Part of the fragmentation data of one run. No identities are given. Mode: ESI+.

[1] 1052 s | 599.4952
343.144 65
394.303 39
430.823 45
493.155 38
531.447 48
555.184 100
556.205 57
572.630 78
582.253 49
589.777 39

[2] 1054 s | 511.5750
283.154 65
311.323 41
324.323 81
327.146 67
361.341 39
467.248 59
492.465 100
493.459 60
494.366 44
495.358 98

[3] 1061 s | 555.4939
327.131 46
510.773 32
511.170 62
521.394 71
525.080 48
535.605 35
536.448 86
537.379 52
538.214 32
539.011 100

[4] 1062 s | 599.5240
371.196 46
537.388 46
555.200 45
572.560 100
579.482 60
580.534 78
581.479 41
582.587 43
583.270 40
589.257 45

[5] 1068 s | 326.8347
119.121 6
186.182 100
187.228 14
198.987 6
231.028 7
264.073 8
275.093 4
292.101 8
293.081 5
313.161 4

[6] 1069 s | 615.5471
335.254 12
337.257 16
503.365 15
505.392 15
521.490 10
523.427 23
531.377 18
541.390 14
597.424 100
598.385 27

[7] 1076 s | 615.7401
241.153 11
337.262 13
491.332 10
523.424 25
524.388 8
531.312 18
541.438 11
596.446 8
597.423 100
598.456 38

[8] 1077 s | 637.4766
301.190 60
303.153 38
335.231 36
357.201 100
359.215 63
617.505 32
618.484 44
620.557 48
621.155 64
635.419 68

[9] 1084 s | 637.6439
301.200 71
319.022 63
357.181 72
359.061 58
618.491 79
619.014 48
619.745 69
621.150 100
621.382 97
626.580 59

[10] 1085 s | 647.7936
234.961 10
291.087 15
329.193 12
347.154 14
385.222 27
386.179 10
441.268 100
442.202 25
591.348 48
592.311 18

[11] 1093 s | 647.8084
329.151 20
385.201 35
386.190 9
441.266 100
442.249 25
535.229 11
591.335 28
592.278 12
603.651 11
646.292 13

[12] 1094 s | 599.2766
503.084 54
527.414 100
534.742 66
541.300 53
554.367 62
558.585 92
574.522 78
579.590 69
582.271 54
583.428 89

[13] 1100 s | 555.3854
454.990 51
474.303 32
511.252 88
513.133 36
525.064 37
534.278 25
538.584 26
538.983 100
541.726 31
546.522 28

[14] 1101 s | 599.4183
432.334 40
510.772 31
519.066 43
555.205 66
555.407 39
556.225 42
574.960 33
579.400 33
580.474 72
581.227 100

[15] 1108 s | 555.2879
361.871 32
362.881 35
424.296 24
449.491 22
455.189 100
497.013 32
512.176 23
525.026 65
534.135 24
539.042 73

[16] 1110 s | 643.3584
312.023 55
527.278 60
544.596 88
552.960 91
577.346 65
592.491 69
599.285 100
622.294 53
624.594 65
625.355 71

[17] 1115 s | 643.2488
503.084 58
511.228 65
542.656 77
552.680 47
572.866 49
583.459 100
595.490 44
595.833 78
599.225 91
620.024 41

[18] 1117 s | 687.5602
596.017 54
597.496 66
640.032 59
643.153 58
658.602 48
667.449 100
668.049 40
669.376 44
669.853 38
671.431 43

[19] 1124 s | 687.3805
361.793 41
587.555 45
597.483 48
618.116 36
640.418 53
643.147 32
643.395 30
668.446 100
669.275 29
669.539 38

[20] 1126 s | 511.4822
267.990 39
432.886 80
434.055 81
449.022 37
463.148 39
474.478 48
484.220 38
490.220 48
492.425 100
493.434 46

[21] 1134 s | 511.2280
413.187 47
450.048 47
450.304 54
459.210 43
467.039 46
492.253 62
492.589 49
499.560 48
504.362 100
509.542 69

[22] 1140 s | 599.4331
287.053 65
423.147 58
484.147 70
501.210 62
523.428 94
530.147 66
539.117 84
555.253 100
560.241 54
590.305 67

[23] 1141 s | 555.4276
494.977 49
496.311 48
498.132 100
502.398 60
510.209 65
510.668 91
525.989 68
529.998 50
532.760 56
538.977 75

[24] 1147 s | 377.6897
157.128 55
159.031 39
171.044 55
185.106 37
197.069 45
251.203 100
252.161 35
253.179 85
293.164 48
295.116 40

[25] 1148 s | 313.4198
121.147 29
137.147 46
140.960 48
151.198 37
155.053 37
164.959 32
181.147 32
228.209 71
257.162 29
296.295 100

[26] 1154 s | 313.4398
108.972 67
120.959 25
165.196 56
187.135 42
217.116 27
220.022 37
254.178 29
257.152 100
275.022 24
297.303 33

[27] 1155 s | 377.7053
107.115 27
159.155 80
171.119 100
172.022 39
201.115 24
211.959 33
239.140 31
251.154 54
253.105 78
309.216 39

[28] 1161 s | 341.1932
147.084 39
173.147 14
215.272 47
227.022 100
242.928 19
255.272 41
265.116 35
271.772 17
328.032 14
339.178 19

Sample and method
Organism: Fungi
Acquired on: amaZon X
Preparation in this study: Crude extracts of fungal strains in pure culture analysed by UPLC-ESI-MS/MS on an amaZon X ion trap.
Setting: root endosphere isolate
Material: crude extract of pure fungal culture
Method: UPLC-ESI-MS/MS, amaZon X
Project: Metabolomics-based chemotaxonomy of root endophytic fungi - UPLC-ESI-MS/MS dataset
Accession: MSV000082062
